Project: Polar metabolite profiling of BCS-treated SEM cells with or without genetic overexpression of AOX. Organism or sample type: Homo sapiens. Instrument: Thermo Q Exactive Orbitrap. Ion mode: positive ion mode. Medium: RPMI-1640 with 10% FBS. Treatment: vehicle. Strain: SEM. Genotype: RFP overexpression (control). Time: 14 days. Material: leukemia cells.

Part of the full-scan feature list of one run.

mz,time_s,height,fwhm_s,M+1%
684.195,289,7.7e4,19,-
79.021,289,5.5e4,80,-
870.938,289,5.1e4,29,-
143.106,289,4.6e4,18,-
283.189,289,4.1e4,15,-
189.196,289,4.0e4,26,-
308.279,290,4.3e4,12,-
442.035,292,3.9e5,6,-
474.007,292,2.3e5,6,-
158.117,292,2.1e5,25,-
315.121,292,1.9e5,9,-
414.049,292,1.6e5,35,-
320.998,292,9.1e4,70,-
787.594,292,8.0e4,9,-
330.006,292,5.2e4,20,-
328.108,292,4.7e4,19,-
252.188,292,3.9e4,20,-
103.500,293,2.0e5,42,-
759.213,293,5.3e4,28,-
138.091,293,5.3e4,29,-
112.039,293,4.3e4,9,-
245.193,293,3.9e4,13,-
339.034,293,3.9e4,29,-
544.032,295,2.6e5,63,-
413.942,295,1.3e5,19,-
159.076,295,8.4e4,22,-
414.083,295,6.8e4,13,-
353.021,298,7.6e4,57,-
137.096,298,5.5e4,50,-
149.063,299,1.2e5,44,-
380.983,299,7.3e4,75,-
221.138,299,5.3e4,15,-
111.081,301,3.6e5,7,-
231.097,301,2.7e5,34,-
413.779,301,1.7e5,10,-
582.022,301,1.3e5,13,-
545.036,301,9.8e4,20,-
610.978,301,7.3e4,19,-
128.107,301,6.8e4,20,-
283.174,301,4.7e4,42,-
148.063,301,4.1e4,22,-
395.991,301,3.8e4,12,-
157.169,302,1.8e5,25,-
176.120,302,1.4e5,16,-
233.174,302,6.4e4,171,-
103.039,302,5.9e4,13,-
403.302,302,5.6e4,28,-
229.154,302,5.1e4,25,-
326.252,302,5.0e4,42,-
337.011,302,4.3e4,41,-
198.112,302,4.2e4,13,-
604.055,302,4.0e4,7,-
158.089,304,2.0e5,20,-
176.107,304,1.5e5,16,-
198.087,304,6.8e4,83,-
98.077,304,5.1e4,19,-
267.195,304,4.6e4,26,-
151.060,304,4.6e4,19,-
157.086,304,4.2e4,15,-
111.081,305,4.4e5,22,-
121.084,305,3.3e5,19,-
124.085,305,1.9e5,16,-
572.082,305,1.9e5,22,-
131.049,305,1.2e5,16,-
562.054,305,1.2e5,18,-
114.072,305,8.8e4,20,-
174.106,305,8.6e4,18,-
129.109,305,8.0e4,16,-
176.103,305,7.3e4,16,-
176.051,305,5.3e4,7,-
168.015,305,4.8e4,7,-
202.016,305,4.7e4,28,-
186.076,305,4.6e4,6,-
169.122,305,4.5e4,10,-
140.079,307,2.3e5,20,-
201.087,307,1.5e5,34,-
199.116,307,1.1e5,18,-
103.054,307,9.5e4,19,-
217.139,307,7.4e4,20,-
406.013,307,6.6e4,83,-
760.951,307,5.9e4,61,-
648.457,307,4.7e4,19,-
190.086,307,4.5e4,18,-
202.071,308,1.8e5,18,-
178.117,308,1.0e5,19,-
168.091,308,7.0e4,19,-
174.112,308,4.0e4,15,-
220.113,309,5.9e4,25,-
77.038,309,5.6e4,20,-
287.221,309,4.9e4,12,-
119.085,309,4.4e4,12,-
221.121,311,5.1e5,79,11
442.035,311,5.0e5,6,-
111.091,311,4.4e5,7,-
332.148,311,4.2e5,9,-
348.993,311,3.7e5,53,-
398.974,311,2.8e5,6,-
393.286,311,2.3e5,6,-
118.065,311,1.5e5,25,-
569.170,311,1.1e5,13,-
169.084,311,1.1e5,20,-
139.123,311,1.0e5,13,-
792.943,311,1.0e5,38,-
300.200,311,1.0e5,10,-
196.126,311,8.6e4,35,-
90.547,311,8.3e4,67,-
778.963,311,6.8e4,79,-
384.292,311,6.7e4,22,-
198.185,311,6.5e4,19,-
388.252,311,6.3e4,18,-
84.044,311,6.2e4,10,-
274.274,311,5.8e4,19,-
294.053,311,5.7e4,22,-
144.174,311,5.7e4,15,-
250.092,311,5.6e4,20,-
195.076,311,4.9e4,34,-
212.100,311,4.9e4,29,-
152.107,311,4.6e4,28,-
160.096,311,4.3e4,34,-
159.185,311,4.3e4,16,-
188.128,311,4.2e4,56,-
150.000,312,1.3e5,48,-
581.007,312,8.8e4,56,-
157.060,312,6.7e4,22,-
171.101,312,4.7e4,48,-
283.189,312,4.6e4,29,-
147.091,312,4.2e4,13,-
413.786,314,1.3e5,44,-
403.003,314,7.0e4,32,-
123.099,314,5.3e4,26,-
94.065,314,4.3e4,18,-
328.108,314,3.9e4,10,-
611.179,315,5.0e4,12,-
339.034,315,4.0e4,12,-
227.164,315,3.9e4,15,-
109.101,315,3.8e4,47,-
202.107,317,1.9e5,76,-
413.950,317,1.4e5,29,-
392.982,317,1.0e5,47,-
398.008,317,7.9e4,35,-
124.063,317,5.3e4,12,-
870.938,317,4.4e4,12,-
380.962,318,1.7e5,64,-
413.933,318,8.0e4,9,-
165.091,318,4.4e4,18,-
418.007,320,2.9e5,63,-
492.984,320,8.5e4,48,-
354.012,320,6.5e4,64,-
133.086,320,4.6e4,51,-
123.080,321,1.3e5,19,-
362.971,321,8.4e4,35,-
138.091,321,5.0e4,13,-
98.096,321,3.9e4,7,-
413.966,323,4.7e5,58,-
173.092,323,3.9e5,18,-
415.971,323,1.1e5,41,-
832.234,323,5.3e4,13,-
212.089,323,4.7e4,13,-
235.169,324,5.2e4,51,-
537.166,324,5.0e4,29,-
125.096,324,4.5e4,25,-
350.985,326,1.6e5,51,-
393.290,326,7.9e4,12,-
302.988,326,7.2e4,86,-
203.102,326,6.3e4,25,-
759.213,326,5.1e4,15,-
114.091,329,6.3e5,9,-
396.977,329,3.0e5,54,-
414.057,329,1.6e5,37,-
610.978,329,5.0e4,7,-
98.984,329,4.6e4,10,-
172.169,329,3.8e4,28,-
414.233,330,1.4e5,23,-
144.101,330,1.0e5,19,-
165.995,330,8.5e4,63,-
310.221,330,4.3e4,18,-
101.071,330,4.1e4,19,-
227.127,331,4.0e4,18,-
202.016,331,3.8e4,19,-
89.996,333,5.6e5,69,-
89.995,333,1.8e5,56,-
90.108,333,1.8e5,53,-
90.218,333,6.8e4,56,-
128.045,333,6.1e4,23,-
103.750,333,5.6e4,58,-
87.044,333,5.1e4,56,-
417.995,334,2.6e5,38,-
103.500,334,2.5e5,48,-
182.190,334,1.4e5,12,-
192.086,334,1.4e5,18,-
428.019,334,6.8e4,37,-
611.178,334,6.4e4,154,-
395.968,334,6.2e4,13,-
213.148,334,5.6e4,23,-
235.153,336,5.2e4,23,-
133.108,336,4.9e4,12,-
414.226,337,2.0e5,13,-
413.787,337,1.7e5,15,-
529.077,337,1.3e5,19,-
414.073,337,8.4e4,25,-
